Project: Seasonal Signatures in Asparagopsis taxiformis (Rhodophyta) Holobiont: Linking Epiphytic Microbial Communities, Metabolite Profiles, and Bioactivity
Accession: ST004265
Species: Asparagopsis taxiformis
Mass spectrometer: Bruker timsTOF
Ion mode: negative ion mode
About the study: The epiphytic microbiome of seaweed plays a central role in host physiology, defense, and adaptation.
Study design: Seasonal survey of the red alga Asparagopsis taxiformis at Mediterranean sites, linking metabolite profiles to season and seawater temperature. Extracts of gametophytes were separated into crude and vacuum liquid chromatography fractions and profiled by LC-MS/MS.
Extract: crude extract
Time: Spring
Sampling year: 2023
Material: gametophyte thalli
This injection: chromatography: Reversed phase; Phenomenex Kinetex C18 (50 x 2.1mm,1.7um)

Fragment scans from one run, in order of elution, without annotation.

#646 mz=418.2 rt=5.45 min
418.2 754
201.1 548
190.1 999
163.1 989
158.9 382

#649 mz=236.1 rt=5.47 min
192.1 999

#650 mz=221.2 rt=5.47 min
221.2 999
220.1 420

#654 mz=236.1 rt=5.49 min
192.1 999
177.1 781

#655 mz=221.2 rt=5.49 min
221.2 999

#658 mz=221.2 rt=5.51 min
221.2 999
138.9 217

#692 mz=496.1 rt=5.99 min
190.1 789
157.1 410
126.9 999

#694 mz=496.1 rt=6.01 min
496.1 545
389.0 558
321.1 726
320.1 532
252.8 480
190.1 999
126.9 779
121.1 649

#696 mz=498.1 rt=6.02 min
416.2 335
320.1 306
320.1 270
163.1 306
126.9 999

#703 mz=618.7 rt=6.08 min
126.9 999

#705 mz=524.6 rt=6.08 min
126.9 999

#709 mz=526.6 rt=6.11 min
252.7 999
126.9 762

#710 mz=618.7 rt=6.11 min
126.9 999

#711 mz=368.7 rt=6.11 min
158.8 999

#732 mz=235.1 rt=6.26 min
235.1 999
218.1 734
207.1 796
177.1 640

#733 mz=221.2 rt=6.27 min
221.2 999

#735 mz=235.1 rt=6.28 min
235.1 704
177.1 999

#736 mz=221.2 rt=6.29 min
221.2 999

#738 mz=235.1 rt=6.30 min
235.1 999
177.1 956

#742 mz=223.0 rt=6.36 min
223.0 999

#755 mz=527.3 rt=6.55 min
527.3 999
126.9 81

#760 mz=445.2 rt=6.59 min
158.8 999

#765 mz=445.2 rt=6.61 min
138.9 999
126.9 720

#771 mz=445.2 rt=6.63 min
357.1 999

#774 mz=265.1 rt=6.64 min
265.1 999

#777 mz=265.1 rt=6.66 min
265.1 999
161.1 206

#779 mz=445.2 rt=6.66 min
445.3 999

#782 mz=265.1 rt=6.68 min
265.1 999

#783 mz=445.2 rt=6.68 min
426.1 813
126.9 999

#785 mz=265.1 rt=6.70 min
265.1 999

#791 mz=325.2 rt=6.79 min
325.2 999

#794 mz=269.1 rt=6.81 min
269.2 999
112.0 451

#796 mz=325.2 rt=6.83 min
325.2 999
285.1 67
198.0 62
197.0 88

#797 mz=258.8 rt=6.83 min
183.2 999

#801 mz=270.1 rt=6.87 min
270.1 999

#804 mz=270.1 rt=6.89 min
270.1 999
165.0 523

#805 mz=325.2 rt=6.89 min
325.2 999
197.0 66

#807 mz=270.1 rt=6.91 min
270.1 999
261.1 406

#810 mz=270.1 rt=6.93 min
270.1 999

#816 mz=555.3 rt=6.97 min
555.3 999
126.9 143

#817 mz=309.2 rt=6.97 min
309.2 999
126.9 253

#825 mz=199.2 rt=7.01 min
199.2 999

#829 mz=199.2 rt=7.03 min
199.2 999

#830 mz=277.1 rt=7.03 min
277.1 999

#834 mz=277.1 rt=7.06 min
277.1 999
151.0 421

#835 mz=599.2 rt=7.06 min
321.0 193
250.8 198
229.0 244
205.0 258
126.9 999

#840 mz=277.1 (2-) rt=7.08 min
457.3 126
277.1 999
275.2 32
274.2 48

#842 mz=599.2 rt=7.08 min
423.2 783
247.0 999
205.0 947
126.9 453

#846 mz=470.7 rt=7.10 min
470.7 999
126.9 383

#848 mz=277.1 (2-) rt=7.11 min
495.2 45
457.3 53
278.6 66
277.1 999
239.2 62
217.1 43

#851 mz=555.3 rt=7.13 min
555.6 5
555.3 999
553.1 5
126.9 11

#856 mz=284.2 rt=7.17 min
284.2 999

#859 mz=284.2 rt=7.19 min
284.2 999
151.0 574

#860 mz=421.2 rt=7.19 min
421.2 999
126.9 839

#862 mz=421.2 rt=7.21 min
421.2 999

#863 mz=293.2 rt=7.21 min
293.2 999
221.2 982
220.1 735

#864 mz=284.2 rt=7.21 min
284.2 999
284.1 602
223.1 729

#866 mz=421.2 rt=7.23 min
421.2 999
161.0 164

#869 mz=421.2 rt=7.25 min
421.2 999

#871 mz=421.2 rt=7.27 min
421.2 999
204.3 803

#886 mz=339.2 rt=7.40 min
339.2 999

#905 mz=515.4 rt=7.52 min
442.4 457
441.4 999
201.1 567
156.1 576
126.9 652
112.0 390

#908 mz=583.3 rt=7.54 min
583.3 999
126.9 406

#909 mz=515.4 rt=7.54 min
442.4 474
441.4 999
201.1 551
143.0 353
126.9 465

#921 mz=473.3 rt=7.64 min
473.4 237
473.3 999
126.9 207

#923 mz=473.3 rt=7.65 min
473.4 241
473.3 999
473.2 137
126.9 279

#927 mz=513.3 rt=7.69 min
513.3 999
513.3 205
126.9 442

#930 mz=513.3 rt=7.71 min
513.3 999
126.9 154

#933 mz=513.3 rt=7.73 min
513.3 999
126.9 228

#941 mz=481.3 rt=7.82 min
481.3 999

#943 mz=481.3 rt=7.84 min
481.3 999
298.3 205
126.9 328

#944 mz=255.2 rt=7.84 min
255.2 999

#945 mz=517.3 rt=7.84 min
482.3 69
482.3 309
481.3 999
248.9 54
126.9 173

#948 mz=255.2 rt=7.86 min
255.2 999

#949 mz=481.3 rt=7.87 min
481.3 999
126.9 808

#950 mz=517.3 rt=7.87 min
482.3 250
481.3 999

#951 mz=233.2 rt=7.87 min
233.2 999

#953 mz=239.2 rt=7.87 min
239.2 643
221.1 999
203.1 534

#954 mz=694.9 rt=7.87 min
694.9 999
693.0 194
692.9 282
692.9 324
659.0 282
657.0 377
578.4 194
126.9 654

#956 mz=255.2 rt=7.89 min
255.2 999

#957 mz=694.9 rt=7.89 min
694.9 999
694.9 578
692.9 819
659.0 152
657.0 177
613.0 152
577.0 148
189.1 152
126.9 473

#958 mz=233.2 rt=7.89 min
233.2 999

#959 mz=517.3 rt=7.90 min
482.3 360
481.3 999
126.9 140

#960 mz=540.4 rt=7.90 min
540.3 155
481.3 236
467.3 288
466.3 999
126.9 313

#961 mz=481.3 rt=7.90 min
481.3 999
403.2 419

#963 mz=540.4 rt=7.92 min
481.3 98
466.3 999
126.9 337
116.9 98

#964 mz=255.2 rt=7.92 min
255.2 999

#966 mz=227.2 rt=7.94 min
227.2 999

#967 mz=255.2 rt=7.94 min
255.2 999

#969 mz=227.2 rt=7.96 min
227.2 999

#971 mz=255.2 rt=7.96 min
255.2 999

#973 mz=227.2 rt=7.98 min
227.2 999
209.2 26

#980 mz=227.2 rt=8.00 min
227.2 999

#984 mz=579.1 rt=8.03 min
579.1 472
577.1 294
543.1 484
543.1 484
541.1 227
507.1 729
506.3 643
505.1 325
281.3 257
126.9 999

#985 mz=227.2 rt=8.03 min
227.2 999
227.1 73
126.9 47

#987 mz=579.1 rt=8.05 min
543.1 375
542.1 350
541.1 500
507.1 400
469.1 358
297.2 366
126.9 999

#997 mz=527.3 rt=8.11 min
527.3 814
126.9 999

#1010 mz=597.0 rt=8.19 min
597.0 999
595.0 214
561.0 293
533.4 209
520.7 177
126.9 855

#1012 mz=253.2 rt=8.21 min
253.2 999

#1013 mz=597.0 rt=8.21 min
597.0 999
561.0 437
525.1 274
396.3 289
126.9 770

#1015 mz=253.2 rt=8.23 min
253.2 999

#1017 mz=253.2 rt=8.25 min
253.2 999

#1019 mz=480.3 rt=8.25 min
480.3 111
284.3 129
283.3 999
196.0 222
153.0 98

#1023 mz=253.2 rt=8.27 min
253.2 999

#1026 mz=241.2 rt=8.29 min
241.2 999

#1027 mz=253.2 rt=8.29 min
253.2 999

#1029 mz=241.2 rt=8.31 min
241.2 999

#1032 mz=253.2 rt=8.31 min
253.2 999

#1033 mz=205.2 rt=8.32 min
205.2 999
189.1 21

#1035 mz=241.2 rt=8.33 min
241.2 999

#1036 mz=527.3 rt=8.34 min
527.3 999
493.3 129

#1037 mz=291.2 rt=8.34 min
291.2 999

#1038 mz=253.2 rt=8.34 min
253.2 999

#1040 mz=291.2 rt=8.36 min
291.2 999

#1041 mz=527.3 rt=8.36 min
527.3 999
493.3 141
126.9 262

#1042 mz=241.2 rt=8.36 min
241.2 999
204.0 114

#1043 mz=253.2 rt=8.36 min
253.2 999

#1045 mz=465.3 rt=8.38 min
465.3 457
407.3 999
407.2 159
405.3 159
389.3 576
